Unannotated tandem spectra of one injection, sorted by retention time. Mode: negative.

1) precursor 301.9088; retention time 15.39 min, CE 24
strong (>30%): 61.9869
medium (5-30%): 167.1128 174.0431 244.2204

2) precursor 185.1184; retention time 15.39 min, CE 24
strong (>30%): 96.9684 104.0343 135.9441 140.8996 156.8945 182.8611 185.1177
medium (5-30%): 59.0124 86.0548 92.0760 125.9360 148.1098

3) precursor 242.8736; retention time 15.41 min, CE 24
strong (>30%): 240.8711 242.8731
medium (5-30%): 222.8593 224.8623 241.2180
weak (<5%): 59.0124 162.8932 164.8945 241.1810

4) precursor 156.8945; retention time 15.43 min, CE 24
strong (>30%): 156.8941
medium (5-30%): 59.0126 78.9577
weak (<5%): 51.9335 79.9145 96.9684 113.0958 113.9249 114.9328 139.0757 143.0572 154.9464

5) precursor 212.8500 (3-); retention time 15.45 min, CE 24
strong (>30%): 178.8582 179.8590 180.8588
medium (5-30%): 181.8566 212.8492
weak (<5%): 52.1467 83.1795 100.8432 101.3525 156.6267 162.0565 175.8800 176.8802 177.8809 199.6520 210.8477 211.1713 286.3678

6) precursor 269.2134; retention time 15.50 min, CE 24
strong (>30%): 236.8706 237.8715 238.8703
medium (5-30%): 59.0125 269.2143
weak (<5%): 77.9385 78.9578 186.9388 200.9540 218.8588 219.8606 220.8602 233.7753 234.8717 235.8722 237.8367 267.2345

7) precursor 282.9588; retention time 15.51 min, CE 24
strong (>30%): 78.9577 200.9547 281.2493
medium (5-30%): 59.0124

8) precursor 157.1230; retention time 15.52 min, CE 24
strong (>30%): 59.0125 115.9196 157.1228
medium (5-30%): 57.0330 78.9576 92.0219 95.9698 96.9682 99.9246 100.9324 113.0961 113.9251 114.9326 114.9481 116.9274 139.0759 154.9750

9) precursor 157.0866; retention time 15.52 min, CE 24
strong (>30%): 59.0125 100.9322 115.9198 157.0865
medium (5-30%): 59.0097 74.8731 78.9577 96.9684 98.9381 113.0960 113.1478 113.9252 116.0704 116.9275 139.0761 139.8907 154.9473

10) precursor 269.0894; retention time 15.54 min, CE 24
strong (>30%): 236.8704 237.8715
medium (5-30%): 59.0126 234.8724 238.8704
weak (<5%): 78.9577 98.8911 186.9384 200.9543 219.8617 235.8723

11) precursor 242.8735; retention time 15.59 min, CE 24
strong (>30%): 240.8712 241.2178 242.8729
medium (5-30%): 222.8595 241.1805
weak (<5%): 56.9727 59.0124 114.0038 177.1968 184.1285 192.9111 213.1892

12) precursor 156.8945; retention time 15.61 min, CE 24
strong (>30%): 156.8941
medium (5-30%): 59.0124 113.0962 113.9250 139.0754
weak (<5%): 62.9289 78.9575 96.9683

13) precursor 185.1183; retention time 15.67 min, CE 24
strong (>30%): 140.8992 156.8943 182.8587 185.1179
medium (5-30%): 59.0124 60.9789 78.9578 96.9681 140.8452 141.1282

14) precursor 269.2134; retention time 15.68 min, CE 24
strong (>30%): 59.0125 236.8707 237.8713 238.8699 269.2156
medium (5-30%): 78.9573 200.9545 217.0686 234.8728 261.9241 267.2338
weak (<5%): 71.0453

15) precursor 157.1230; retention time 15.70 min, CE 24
strong (>30%): 59.0125 115.9196 157.1227
medium (5-30%): 50.9877 78.9575 96.9685 100.9325 111.1162 113.0957 113.9254 116.9268

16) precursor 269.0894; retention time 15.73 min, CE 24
strong (>30%): 59.0125 236.8706 237.8717
medium (5-30%): 186.9390 187.1480 200.9545 234.8733 238.8696 267.1949 267.2343

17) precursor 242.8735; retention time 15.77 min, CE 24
strong (>30%): 240.8714 241.2178 242.8733
medium (5-30%): 117.8614 139.8271 163.8205 241.1815

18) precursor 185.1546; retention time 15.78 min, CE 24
strong (>30%): 156.8943 185.1545
medium (5-30%): 54.9099 135.0523 140.8992 157.8989

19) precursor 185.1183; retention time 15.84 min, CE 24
strong (>30%): 185.1180
medium (5-30%): 56.0778 101.9778 140.8984 141.0915 151.9699 156.8948 182.8574 183.1021

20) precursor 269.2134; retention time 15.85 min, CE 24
strong (>30%): 59.0126 236.8703 237.8719 238.8704 269.2161
medium (5-30%): 71.0433 94.8994 186.9388 205.2434 267.2332

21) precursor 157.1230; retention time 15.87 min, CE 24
strong (>30%): 59.0126 115.9198 157.1227
medium (5-30%): 96.9683 100.9325 113.0961 113.9248 132.0028

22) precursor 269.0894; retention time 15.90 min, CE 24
strong (>30%): 59.0126 237.8706
medium (5-30%): 55.9899 87.9436 103.9987 196.7968 236.8699 238.8707 267.2351

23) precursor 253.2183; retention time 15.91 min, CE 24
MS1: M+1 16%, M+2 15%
strong (>30%): 253.2175
medium (5-30%): 56.2918 65.2255 65.6785 108.7729 117.4461 134.9955 165.8769 188.3504

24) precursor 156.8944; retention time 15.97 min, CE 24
strong (>30%): 59.0126 156.8941
medium (5-30%): 57.0335 59.0150 78.9577 96.9683 111.0806 113.0957 113.9249 139.0757

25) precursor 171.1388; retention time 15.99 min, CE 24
strong (>30%): 127.1118 171.1381
medium (5-30%): 59.0125 59.9655 74.9328 89.0230 127.0760 153.0918 169.0871

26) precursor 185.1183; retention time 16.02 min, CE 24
strong (>30%): 185.1185
medium (5-30%): 74.0743 116.9272 140.8986 141.1278 156.8939

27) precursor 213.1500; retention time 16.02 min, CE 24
strong (>30%): 179.8581 180.8588 213.1505
medium (5-30%): 59.0125 79.9129 139.0428 178.8571 181.8563 182.8588

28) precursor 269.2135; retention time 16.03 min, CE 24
strong (>30%): 59.0125 237.8714 269.2173
medium (5-30%): 186.9382 236.8700

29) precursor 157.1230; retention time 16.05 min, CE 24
strong (>30%): 115.9195 157.1227
medium (5-30%): 59.0124 78.9575 96.9684 100.9325 111.0807 113.0961 113.9254 116.9275 127.1081
weak (<5%): 62.0812 70.8912

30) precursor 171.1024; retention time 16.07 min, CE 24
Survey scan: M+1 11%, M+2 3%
strong (>30%): 171.1019
medium (5-30%): 57.0331 59.0123 71.0489 89.0230 96.9744 99.0804 117.9374 125.0963 127.1118 169.0859

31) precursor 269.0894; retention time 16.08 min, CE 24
strong (>30%): 59.0125
medium (5-30%): 186.9396 236.8708 237.8723

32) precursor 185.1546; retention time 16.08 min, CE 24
strong (>30%): 185.1542
medium (5-30%): 59.0125 97.1176 113.9850 141.0910 141.1267 183.1390

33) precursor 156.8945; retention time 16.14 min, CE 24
strong (>30%): 59.0126 156.8943
medium (5-30%): 57.0870 66.0272 91.0912 96.9592 96.9685 99.9403 111.0805 113.0963 113.9254 139.0755

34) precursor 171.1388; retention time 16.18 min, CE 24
strong (>30%): 127.1119 171.1386
medium (5-30%): 53.9348 58.0283 89.0229 101.9554 104.1268 125.0963 169.0869

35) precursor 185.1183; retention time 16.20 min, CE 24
strong (>30%): 185.1177
medium (5-30%): 59.0126 141.0911 156.8938 179.8616 183.1024

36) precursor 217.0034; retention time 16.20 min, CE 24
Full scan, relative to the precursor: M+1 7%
strong (>30%): 59.0125 174.9924 217.0025
medium (5-30%): 57.9686 69.0608 78.9577 96.9683 215.0099

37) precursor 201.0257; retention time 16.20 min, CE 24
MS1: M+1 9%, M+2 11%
strong (>30%): 59.0124 116.9274 159.8934 199.1338 199.1704
medium (5-30%): 78.9578 108.0276 127.9440 154.9525 156.8937 157.0343 158.8925 201.0251

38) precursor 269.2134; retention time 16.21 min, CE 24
strong (>30%): 59.0125 269.2155
medium (5-30%): 116.1568 173.2236 173.8091 186.9392 236.8702 237.8712 267.2333

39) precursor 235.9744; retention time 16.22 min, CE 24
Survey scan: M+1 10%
strong (>30%): 59.0125
medium (5-30%): 83.0246 92.0768 116.9279 132.1696 166.9637

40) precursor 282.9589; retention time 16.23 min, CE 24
strong (>30%): 59.0124 78.9577 200.9550 281.2492
medium (5-30%): 69.0201 160.9138 164.1209 181.0940

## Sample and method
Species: Homo sapiens
Instrument: Thermo Q Exactive Orbitrap
Study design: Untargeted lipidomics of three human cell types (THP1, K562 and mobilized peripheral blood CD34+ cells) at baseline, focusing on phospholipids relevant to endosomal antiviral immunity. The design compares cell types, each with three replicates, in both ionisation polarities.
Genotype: IFITM3 overexpression
Material: cultured cells
Strain: THP1
This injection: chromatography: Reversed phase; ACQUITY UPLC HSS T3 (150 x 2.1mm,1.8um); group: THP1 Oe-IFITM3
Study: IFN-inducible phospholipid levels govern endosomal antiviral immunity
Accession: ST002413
